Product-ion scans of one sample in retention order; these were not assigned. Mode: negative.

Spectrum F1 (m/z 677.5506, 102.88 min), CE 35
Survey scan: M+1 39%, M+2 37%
strong (>30%): 345.0935 593.1746 613.0745 615.8134 633.6127 659.5529
medium (5-30%): 269.2279 373.4162 422.1116 487.3945 577.6536 603.3966 631.5566 645.3400

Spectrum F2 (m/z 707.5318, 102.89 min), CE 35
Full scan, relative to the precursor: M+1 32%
strong (>30%): 387.4380
medium (5-30%): 300.2220 443.2993 605.6955 653.2733 655.3984 665.3699 693.6966 705.3024
weak (<5%): 389.0715 625.0958 663.2093 691.2824 691.9628

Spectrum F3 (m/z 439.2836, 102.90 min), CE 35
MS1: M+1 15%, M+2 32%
strong (>30%): 397.3677 423.4071
medium (5-30%): 155.0782 208.9785 253.1040 313.1881 347.3869 357.2880 383.4021 395.0985 396.3132 405.3275 413.2015 422.6817

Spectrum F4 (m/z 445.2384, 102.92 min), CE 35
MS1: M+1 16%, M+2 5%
strong (>30%): 381.1327
medium (5-30%): 355.3129 358.6596 383.4369 385.7244 387.3336 388.4354 401.3699 407.4232 408.3867 409.3214 426.4092 427.4369 439.2344

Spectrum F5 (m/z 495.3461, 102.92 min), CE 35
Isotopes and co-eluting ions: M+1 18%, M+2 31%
strong (>30%): 431.1294 477.5157
medium (5-30%): 435.4881 449.1317 467.5064 476.4074 479.3547
weak (<5%): 367.0249 423.2968 432.7393 459.2904 478.4185

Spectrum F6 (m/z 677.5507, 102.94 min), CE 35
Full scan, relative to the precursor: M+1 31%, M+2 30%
strong (>30%): 613.0764 631.1993 633.7339 659.6219
medium (5-30%): 479.6779 485.2035 523.5524 574.9980 593.1789 601.2784 605.3952 608.7712 616.6107 641.6028

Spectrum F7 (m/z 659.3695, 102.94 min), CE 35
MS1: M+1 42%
strong (>30%): 615.4403
medium (5-30%): 421.3489 447.3978 463.4629 489.5589 493.3203 507.4265 513.4205 514.4572 579.7913 597.4946 603.0005 641.4122 643.4460

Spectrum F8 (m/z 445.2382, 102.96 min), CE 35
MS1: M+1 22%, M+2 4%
strong (>30%): 381.1113 401.3169
medium (5-30%): 360.2667 389.2054 399.3050 400.2481 408.3091 409.3626 426.3710 427.3695 429.2716 438.7413 441.4445
weak (<5%): 416.9908

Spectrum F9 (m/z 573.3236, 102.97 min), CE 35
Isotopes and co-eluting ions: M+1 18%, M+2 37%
strong (>30%): 519.4871
weak (<5%): 528.9326 555.2307

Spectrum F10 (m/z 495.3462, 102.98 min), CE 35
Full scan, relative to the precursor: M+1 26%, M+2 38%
strong (>30%): 431.1125 477.2682
medium (5-30%): 433.4449 450.2292 451.4286 478.2708 479.3956 480.4952
weak (<5%): 240.9201 349.3215 395.1405 421.4449 440.2917 459.1923

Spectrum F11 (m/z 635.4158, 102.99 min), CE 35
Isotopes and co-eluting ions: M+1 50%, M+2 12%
strong (>30%): 591.2416 597.3340 599.3109 617.4553
medium (5-30%): 353.3615 505.7268 573.8117 575.3967 589.3015 592.5206 593.3141 603.6611 616.5368 618.1693

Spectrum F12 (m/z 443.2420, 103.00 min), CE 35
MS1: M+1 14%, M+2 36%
strong (>30%): 387.3366 399.3014 407.3780 425.5010
medium (5-30%): 191.2346 345.3594 353.2627 355.2912 380.3140 389.3928 398.2918 415.4970 416.3402 424.7108

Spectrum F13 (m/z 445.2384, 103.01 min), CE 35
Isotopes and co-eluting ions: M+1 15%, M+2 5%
strong (>30%): 381.1424 401.4456
medium (5-30%): 339.4193 357.4263 371.0145 388.7450 400.3560 407.4744 408.5003 409.4384 416.6543 427.5044 439.1013 441.2752

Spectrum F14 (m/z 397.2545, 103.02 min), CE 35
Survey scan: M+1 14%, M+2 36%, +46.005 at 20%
strong (>30%): 325.3788 343.4159
medium (5-30%): 195.1426 313.2000 327.3014 331.0695 335.4110 351.4240 353.2288 369.2181 379.2735
weak (<5%): 217.1636 355.3676 377.2856

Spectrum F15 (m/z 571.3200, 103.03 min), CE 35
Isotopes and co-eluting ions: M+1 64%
strong (>30%): 519.5798
medium (5-30%): 555.5824
weak (<5%): 529.3624

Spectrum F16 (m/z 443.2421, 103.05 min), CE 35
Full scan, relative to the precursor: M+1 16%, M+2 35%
strong (>30%): 399.4335 407.3450
medium (5-30%): 237.0291 303.3099 337.3787 339.1019 345.3378 348.1331 380.3940 381.3534 384.9973 387.2810 424.2977 425.3659

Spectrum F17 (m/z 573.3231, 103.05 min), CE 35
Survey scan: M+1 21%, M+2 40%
strong (>30%): 519.4515
weak (<5%): 529.3705 555.5656

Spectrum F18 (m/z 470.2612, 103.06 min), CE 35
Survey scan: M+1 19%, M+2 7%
strong (>30%): 426.3802 451.3478 452.2547
medium (5-30%): 416.4165 424.6941 425.7312 453.3947 455.3564
weak (<5%): 215.9621 308.9005 341.3190 355.3295 385.3336 397.7132

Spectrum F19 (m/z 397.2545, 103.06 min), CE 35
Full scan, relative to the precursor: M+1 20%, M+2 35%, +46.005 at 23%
strong (>30%): 325.3864 343.3896 353.4113 379.2977
medium (5-30%): 309.3194 313.1357 335.4130 351.3594 355.2810 369.3837
weak (<5%): 333.1302 339.3905 349.4302 359.3792

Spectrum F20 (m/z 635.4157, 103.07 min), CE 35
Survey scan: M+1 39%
strong (>30%): 597.4825 599.3056 617.3409
medium (5-30%): 423.2936 531.2689 537.3826 571.4410 573.5127 576.4802 587.5991 588.9738 590.8643 591.6141 607.4167

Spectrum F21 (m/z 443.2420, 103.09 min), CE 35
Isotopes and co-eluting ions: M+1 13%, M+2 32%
strong (>30%): 399.4121 407.4326
medium (5-30%): 271.1268 350.4122 353.3775 357.4132 386.3158 397.2954 398.2797 401.3544 403.3082 406.7437 415.3013 425.4807

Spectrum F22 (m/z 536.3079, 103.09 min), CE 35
strong (>30%): 518.4866 521.3414
medium (5-30%): 246.0589 267.0178 340.3795 351.1555 399.3235 468.4120 480.4213 490.5705 492.4276 494.0186 498.2938 519.3688

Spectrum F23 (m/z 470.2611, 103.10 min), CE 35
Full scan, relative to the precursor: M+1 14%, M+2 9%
strong (>30%): 426.2619 451.4689 452.3667
medium (5-30%): 407.2520 423.8639 437.3275 453.2815
weak (<5%): 232.7847 323.3811 325.3802 340.6957 356.0208 398.3694 432.1623

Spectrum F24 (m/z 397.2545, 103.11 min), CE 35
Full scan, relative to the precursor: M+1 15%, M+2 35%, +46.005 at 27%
strong (>30%): 325.3932 343.3179
medium (5-30%): 257.2251 287.2561 335.3752 351.3626 353.1406 361.3400 363.3432 369.3661 377.3618 381.1369 382.4515
weak (<5%): 313.2709

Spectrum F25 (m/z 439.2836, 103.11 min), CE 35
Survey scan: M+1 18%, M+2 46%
strong (>30%): 347.1505 381.4663 385.3623 397.3825 423.4465
medium (5-30%): 195.1632 285.3319 287.3499 351.2081 357.1069 383.3031 396.2748 401.2678 413.2355

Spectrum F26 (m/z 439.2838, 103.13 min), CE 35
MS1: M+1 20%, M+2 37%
strong (>30%): 395.4540 421.3277
medium (5-30%): 271.2968 287.2958 334.1181 368.0369 379.2767 385.3444 393.3954 394.7039 397.4665 403.3831 411.2326 422.3781

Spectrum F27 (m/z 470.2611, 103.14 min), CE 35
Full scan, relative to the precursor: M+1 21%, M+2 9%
strong (>30%): 426.3034 451.3512 452.4344
medium (5-30%): 279.2522 382.2826 397.4259 453.5382 454.8329
weak (<5%): 175.0331 297.3375 356.3724 396.4370 434.3292 439.7016

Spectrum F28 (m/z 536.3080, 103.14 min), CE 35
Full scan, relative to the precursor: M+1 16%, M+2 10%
strong (>30%): 336.3347 462.5525 492.4274 518.1481 519.1945 520.4482 521.6426
medium (5-30%): 253.0558 272.9355 283.2289 490.0385 491.6570 494.2169 500.8014

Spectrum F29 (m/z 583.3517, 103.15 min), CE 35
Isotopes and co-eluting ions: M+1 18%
strong (>30%): 241.1210 341.3189 565.5212
medium (5-30%): 299.3691 481.1554 483.8452 495.3110 539.5674 545.4769 547.6180 551.1961 555.4735 564.4347 581.6448

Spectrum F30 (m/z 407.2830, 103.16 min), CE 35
strong (>30%): 389.3391

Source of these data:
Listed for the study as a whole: Petroselinum crispum, blank sample
Instrument: LTQ-FT (Thermo Fisher Scientific)
Run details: treatment: cultivation shelf grown, 34S labeled; organism: Petroselinum crispum; cultivar: Paramount
Study: LC-MS analysis of parsley
